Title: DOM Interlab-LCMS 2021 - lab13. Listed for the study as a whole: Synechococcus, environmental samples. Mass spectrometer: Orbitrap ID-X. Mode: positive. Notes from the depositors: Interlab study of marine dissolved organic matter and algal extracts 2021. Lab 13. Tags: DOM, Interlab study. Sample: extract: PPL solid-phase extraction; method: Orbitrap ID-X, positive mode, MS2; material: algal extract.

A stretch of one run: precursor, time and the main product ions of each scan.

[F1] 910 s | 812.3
strong (>30%): 812.3 497.8
medium (5-30%): 556.8 555.9 555.8 498.8 313.6 173.5
weak (<5%): 760.5 697.8 409.9 359.2 278.9 219.1 180.0 140.1 110.9 102.5 92.6 90.4 90.4 90.3

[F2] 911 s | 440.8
strong (>30%): 141.2 123.2 97.2
medium (5-30%): 405.7 241.4 240.4 239.4 173.5 142.2 133.2 95.2 89.1 81.2
weak (<5%): 425.4 425.0 423.8 406.7 387.7 283.5 265.5 260.7 97.2

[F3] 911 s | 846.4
strong (>30%): 846.4 811.3 810.3 711.2 173.5
medium (5-30%): 710.2 671.1 670.1 498.8 497.8 453.7 420.8 327.8 301.8 266.4 244.0 230.7 180.5 160.1 156.8 142.9 141.8

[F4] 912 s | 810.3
strong (>30%): 498.8 497.8 173.5
medium (5-30%): 801.8 576.5 313.6 262.3 200.5 177.6 177.3 173.5 142.2 133.2 121.3 115.9 114.9 104.2 103.9 96.1 94.9 91.0 90.4

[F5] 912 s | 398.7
strong (>30%): 398.7
medium (5-30%): 173.5 149.2
weak (<5%): 389.5 181.7 173.6 173.5 173.5 160.3 154.1 142.3 125.2 110.1 102.7 97.8 89.1 72.2 67.5 63.7

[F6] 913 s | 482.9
strong (>30%): 283.5 133.2 89.1
medium (5-30%): 482.9 465.8 284.5 177.3 173.5 130.2
weak (<5%): 239.4 195.3 134.2

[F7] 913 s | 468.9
strong (>30%): 283.5 133.2 89.1
medium (5-30%): 468.9 451.8 284.5 239.4 177.3 173.5
weak (<5%): 452.8 195.3 134.2 130.2 90.2

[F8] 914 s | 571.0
strong (>30%): 371.6 133.2 89.1
medium (5-30%): 571.0 554.0 372.6 279.5 177.3 173.5
weak (<5%): 448.7 371.6 327.5 306.2 297.5 283.5 221.4 206.2 205.0 173.6 134.2 87.1 81.2

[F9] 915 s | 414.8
strong (>30%): 141.2 123.2 97.2
medium (5-30%): 379.7 308.6 173.5 142.2 95.2 81.2
weak (<5%): 414.8 397.7 396.7 191.3 173.5 124.2 98.2

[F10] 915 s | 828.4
strong (>30%): 828.4
medium (5-30%): 793.3 571.9 498.8 497.8 313.6 173.5
weak (<5%): 796.7 792.3 638.0 572.9 470.3 331.5 324.6 314.6 215.5 203.0 173.5 173.5 92.2 92.2 92.0

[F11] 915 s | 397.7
strong (>30%): 141.2 123.2 97.2 95.2 81.2
medium (5-30%): 397.7 366.2 227.9 198.4 178.4 173.5 163.5 150.5 149.2 146.9 146.8 142.2 124.2 106.8 94.8 89.1 70.7

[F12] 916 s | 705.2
strong (>30%): 529.0 512.0 511.0
medium (5-30%): 530.0 493.0 284.6 266.5 244.5 173.5
weak (<5%): 688.2 687.2 664.1 495.8 494.0 285.6 267.6 254.5 109.2 95.2 81.2

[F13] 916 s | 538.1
strong (>30%): 538.1 299.6 282.6 281.6
medium (5-30%): 300.6 283.6
weak (<5%): 522.0 285.6 173.5 85.2 71.2

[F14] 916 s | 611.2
strong (>30%): 567.1 566.1 310.6 299.6 282.6
medium (5-30%): 328.7 327.7 311.6 309.6 300.6 283.6 281.6 173.5
weak (<5%): 571.6 565.1 551.8 548.1 454.8 279.5 244.8 243.4 159.2

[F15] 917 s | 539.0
strong (>30%): 539.1 300.6 283.6 282.6 282.6
medium (5-30%): 522.0 299.6 285.6 284.6 281.6 219.4 173.5 85.2 71.2
weak (<5%): 539.0 538.9 454.9 301.6 227.5 173.5 113.9 103.2

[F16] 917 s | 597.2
strong (>30%): 567.1 566.1 310.6 309.6 282.6
medium (5-30%): 566.2 328.7 327.7 312.6 311.6 310.6 300.6 299.6 283.6 281.6 173.5 146.8
weak (<5%): 541.7 311.6 173.5 82.5 81.2

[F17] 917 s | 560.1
strong (>30%): 560.1
medium (5-30%): 560.0 524.9 446.1 339.6 335.5 329.6 316.1 255.5 173.5 173.5 153.2 132.7 77.6 75.8
weak (<5%): 189.3 171.3 126.9 126.3 123.6 88.2

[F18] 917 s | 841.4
strong (>30%): 628.1 313.6
medium (5-30%): 627.1 591.1 590.1 498.8 497.8 389.6 388.6 387.6 314.6 277.5 259.5 173.5 173.5 95.2
weak (<5%): 497.9 367.6 333.6 315.6 241.4 161.3

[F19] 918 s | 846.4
strong (>30%): 812.4 811.3 810.3 497.8 173.5
medium (5-30%): 813.4 793.3 792.3 698.1 697.1 696.1 685.1 684.1 671.1 554.8 553.8 499.8 498.8 427.6 335.5 313.6
weak (<5%): 670.1

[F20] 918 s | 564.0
strong (>30%): 564.0 173.5
medium (5-30%): 564.1 449.1 433.5 308.6 282.6 235.4 230.1 225.3 208.6 181.8 173.5 128.3 121.4 121.2 102.7 81.2

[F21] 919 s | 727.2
strong (>30%): 727.2 551.0
medium (5-30%): 552.0 173.6 173.5
weak (<5%): 727.2 686.1 673.2 617.9 562.0 546.8 460.6 454.8 453.8 388.7 372.9 258.4 199.4 137.5 135.2 95.2 92.3

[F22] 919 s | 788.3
strong (>30%): 788.3
medium (5-30%): 592.1 531.8 497.8 339.6 313.6 313.5 173.5
weak (<5%): 788.4 788.2 734.5 498.8 413.0 341.2 319.6 314.5 304.0 293.4 283.9 171.4 139.0 95.2

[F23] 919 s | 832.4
strong (>30%): 832.4 797.4 796.3
medium (5-30%): 539.9 498.8 497.8 426.0 424.7 399.5 355.4 327.5 321.6 313.6 310.7 262.3 240.3 188.0 179.5 173.5 146.9 146.8 146.8

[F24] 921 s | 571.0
strong (>30%): 571.0 371.6 173.5 133.2 89.1
medium (5-30%): 372.6 283.5 221.4 183.3 177.3 134.2 130.2 90.2
weak (<5%): 554.0 505.4 489.7 327.5 297.5 279.5 203.3 101.9 87.1

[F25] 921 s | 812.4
strong (>30%): 812.4
medium (5-30%): 555.9 498.8 497.8 173.5
weak (<5%): 812.4 729.6 641.3 556.9 447.7 414.7 366.9 340.5 337.6 313.6 223.0 220.7 173.6 173.5 90.4 90.4 90.3

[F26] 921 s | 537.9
strong (>30%): 537.9
medium (5-30%): 538.1 299.6 282.6 281.6 225.3
weak (<5%): 537.8 313.6 283.6 281.4 226.3

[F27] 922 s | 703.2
strong (>30%): 514.0 513.0 496.0 495.0
medium (5-30%): 503.8 302.6 285.6 284.6 266.5 228.5 173.5 133.2 89.1
weak (<5%): 703.2 685.2 478.0 477.0 267.6 177.3 109.2 95.2 81.2

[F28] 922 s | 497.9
strong (>30%): 497.9 283.5 125.2
medium (5-30%): 284.5 203.3 185.3 135.2 133.2 109.2 107.2 97.2 95.2 89.1 85.2 83.2 81.2 71.2
weak (<5%): 497.9 481.8 480.9 443.9 146.8

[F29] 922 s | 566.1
strong (>30%): 566.1 310.6 309.6 299.6 282.6 281.6
medium (5-30%): 328.7 327.7 311.6 300.6 283.6
weak (<5%): 173.5

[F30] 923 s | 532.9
strong (>30%): 498.9 497.9 313.6 259.4
medium (5-30%): 314.6 260.4 227.4 203.3 189.3 173.5 171.3 153.2 125.2 97.2
weak (<5%): 483.8 185.3 135.2 95.2 71.2

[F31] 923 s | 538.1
strong (>30%): 537.9
medium (5-30%): 538.1 299.6 282.6 281.6 225.3
weak (<5%): 313.6 300.6 283.6 281.4 226.3 173.5

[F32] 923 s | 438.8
strong (>30%): 239.4 133.2 89.1
medium (5-30%): 421.8 240.4 177.3
weak (<5%): 195.3 151.2 134.2

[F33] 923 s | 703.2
strong (>30%): 529.0 512.0 511.0
medium (5-30%): 687.2 530.0 515.0 514.0 497.0 496.0 495.0 493.0 285.6 284.6 266.5 244.5 173.5
weak (<5%): 494.0 267.6 254.5 109.2 95.2 81.2

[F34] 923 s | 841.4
strong (>30%): 627.1 387.6 314.6 313.6
medium (5-30%): 841.4 626.1 591.1 590.1 497.8 388.6 277.5 259.5 173.5
weak (<5%): 585.9 367.6 333.6 313.5 278.5 241.4 175.3 133.2 95.2

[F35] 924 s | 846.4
strong (>30%): 846.4 811.3 810.3 497.8
medium (5-30%): 792.3 697.1 696.1 685.1 684.1 553.8 498.8 335.6 313.6 173.5
weak (<5%): 793.3 710.2 554.9 535.8 439.6 243.3 94.2 94.0

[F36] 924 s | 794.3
strong (>30%): 794.3
medium (5-30%): 726.3 497.8
weak (<5%): 727.3 632.1 547.6 538.8 537.8 498.8 495.9 493.9 419.7 319.5 313.6 245.8 173.5 170.6 146.8 88.4 88.4 88.3 88.3

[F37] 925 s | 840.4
strong (>30%): 626.1 590.1 387.6 313.6
medium (5-30%): 333.6 313.5 277.5 259.5 173.5
weak (<5%): 840.4 351.6 241.4 239.5 161.3 133.2 95.2

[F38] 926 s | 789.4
strong (>30%): 593.1 592.1 313.6
medium (5-30%): 789.7 749.2 535.8 495.8 354.6 353.6 317.5 314.6 233.5 135.3 121.2
weak (<5%): 279.5 167.3 149.3 137.3 107.2 95.2 87.8 87.8

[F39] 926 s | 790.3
strong (>30%): 790.3 593.1 313.6
medium (5-30%): 790.7 750.2 749.2 594.1 592.1 495.8 354.6 353.6 314.6 173.5 173.5
weak (<5%): 536.8 535.8 496.8 317.5 233.5 121.2 109.2 95.2

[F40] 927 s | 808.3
strong (>30%): 808.3
medium (5-30%): 551.8 498.8 497.8 333.5 313.6 173.5
weak (<5%): 808.4 660.7 594.8 575.4 552.8 353.6 336.6 334.5 314.6 270.4 235.7 234.0 173.6 89.9 89.8

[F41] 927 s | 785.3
strong (>30%): 173.5
medium (5-30%): 785.3 589.1 588.0 311.6 277.5
weak (<5%): 664.4 278.9 242.0 199.7 183.4 176.9 171.8 123.0 121.6 119.6 117.7 109.6 94.9 90.2 88.5

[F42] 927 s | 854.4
strong (>30%): 854.4 173.5
medium (5-30%): 759.5 733.3 653.1 652.1 626.1 598.9 597.9 595.9 590.1 387.6 313.6 311.6 225.5 201.3 188.9 173.5 168.5 140.9 140.7 130.8

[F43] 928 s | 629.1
strong (>30%): 283.5 233.4
medium (5-30%): 559.2 325.7 312.6 311.6 290.1 259.3 240.5 202.5 173.5 173.5 148.6 146.9 146.8 146.8 138.7 133.2 97.2 96.3 91.8 84.2

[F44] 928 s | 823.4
strong (>30%): 313.6 173.5
medium (5-30%): 753.3 712.1 654.6 627.1 626.1 576.2 572.9 497.8 430.3 393.8 314.0 311.6 290.7 211.5 182.9 175.9 168.4 133.2 115.3 111.2

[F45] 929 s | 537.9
strong (>30%): 538.1 537.9 282.6 281.6
medium (5-30%): 299.6 283.6 281.4 225.3
weak (<5%): 313.6 300.6 173.5

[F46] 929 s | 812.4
strong (>30%): 173.5 173.5
medium (5-30%): 635.1 556.9 555.9 550.3 498.8 497.8 483.3 449.7 369.8 365.1 313.6 299.7 284.3 255.6 255.3 242.6 240.6 220.5 185.2 126.7

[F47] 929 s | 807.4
strong (>30%): 611.1 610.1 593.1 592.1 497.8 333.5 313.6
medium (5-30%): 634.7 551.8 354.6 353.6 353.6 330.1 314.6 279.5 226.1 173.5 146.9 146.9 146.8 89.8 89.8

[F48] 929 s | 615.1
strong (>30%): 615.1 415.7 133.2 89.1
medium (5-30%): 416.7 371.6 233.4 221.4 177.3 173.5 130.2 87.1
weak (<5%): 615.0 337.3 327.5 313.6 283.5 202.0 173.5 173.3 95.2 90.2

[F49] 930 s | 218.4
strong (>30%): 218.4
medium (5-30%): 200.4 173.5 106.2 88.2 70.1
weak (<5%): 218.4 173.6 173.5 161.8 125.0 102.2 84.8 80.1 71.4 71.2 68.9 65.8 62.7 57.1

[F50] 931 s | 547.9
strong (>30%): 305.4 193.2
medium (5-30%): 548.0 548.0 547.9 346.5 306.4 245.4 199.9 199.4 199.1 173.5 173.3 146.9 146.9 146.8 121.0 113.2 109.3 109.2 95.2 89.1

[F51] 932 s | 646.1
strong (>30%): 646.1 173.5 99.1
medium (5-30%): 460.7 283.5 133.2 95.2 89.1
weak (<5%): 459.7 452.9 446.7 335.6 333.5 311.6 231.7 177.3 173.4 163.6 111.2 99.4

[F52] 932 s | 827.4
strong (>30%): 827.4 792.3 631.1 630.1 497.8 495.8 391.6 313.6 173.6 173.5
medium (5-30%): 824.6 790.3 367.9 314.6 311.5 311.4 218.8 196.2 173.6 173.5 169.1 151.9

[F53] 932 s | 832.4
strong (>30%): 832.4 797.4 796.3 497.8 173.5
medium (5-30%): 832.5 768.7 686.8 572.1 567.1 498.8 483.1 355.4 342.6 313.6 299.4 197.9 192.2 184.4 181.4 178.6 176.7

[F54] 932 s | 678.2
strong (>30%): 678.2 678.1 173.5
medium (5-30%): 435.7 428.6 365.6 311.6 97.1 92.1
weak (<5%): 488.8 118.5 95.2

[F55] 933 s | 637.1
strong (>30%): 439.8 313.6 201.3
medium (5-30%): 440.8 314.6 202.4 173.5 127.2 109.2
weak (<5%): 592.2 310.6 239.5 95.2 85.2 83.2 81.2

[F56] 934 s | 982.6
strong (>30%): 173.5 173.5
medium (5-30%): 982.6 502.8 422.5 397.1 389.4 313.6 290.1 229.8 196.8 180.7 171.7 135.2 122.5 122.2 121.8 121.3 120.7 114.3 113.1 99.6

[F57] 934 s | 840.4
strong (>30%): 840.4 313.6
medium (5-30%): 768.6 717.6 626.1 590.1 497.8 387.6 365.6 299.4 229.1 217.6 196.5 193.8 186.3 173.5 153.4 146.8 126.6 125.4
weak (<5%): 107.1 104.8

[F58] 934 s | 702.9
strong (>30%): 429.5 371.5 359.4 356.4 355.4 299.4 285.3 223.3
medium (5-30%): 495.0 446.6 445.6 430.5 382.4 372.5 360.4 300.4 297.4 225.3 190.3 167.2 114.2 91.1

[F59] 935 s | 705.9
strong (>30%): 530.0 512.0 357.4
medium (5-30%): 529.0 513.0 511.0 432.5 431.5 374.5 373.5 372.5 362.4 361.4 358.4 356.4 355.4 301.4 284.6 223.3 173.5 173.5 114.2

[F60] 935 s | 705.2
strong (>30%): 529.0 512.0 511.0
medium (5-30%): 705.2 530.0 493.0 373.5 372.5 361.4 360.4 358.4 357.4 356.4 355.4 299.4 285.6 284.6 266.5 244.5 223.3 173.5 91.1

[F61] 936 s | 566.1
strong (>30%): 328.7 311.6 310.6 310.6 300.6 283.6 282.6 282.6 281.6
medium (5-30%): 329.7 327.7 312.6 309.6 299.6 284.6
weak (<5%): 549.1 328.6 301.6 173.5

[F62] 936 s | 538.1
strong (>30%): 300.6 299.6 283.6 282.6 282.6 281.6
medium (5-30%): 301.6 284.6 173.5
weak (<5%): 310.6 173.5

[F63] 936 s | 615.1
strong (>30%): 615.1 415.7 133.2 89.1
medium (5-30%): 615.0 598.1 416.7 371.6 327.5 325.6 177.3 173.5 134.2 130.2
weak (<5%): 283.5 265.4 221.4 216.1 173.5 90.2 87.1 81.2
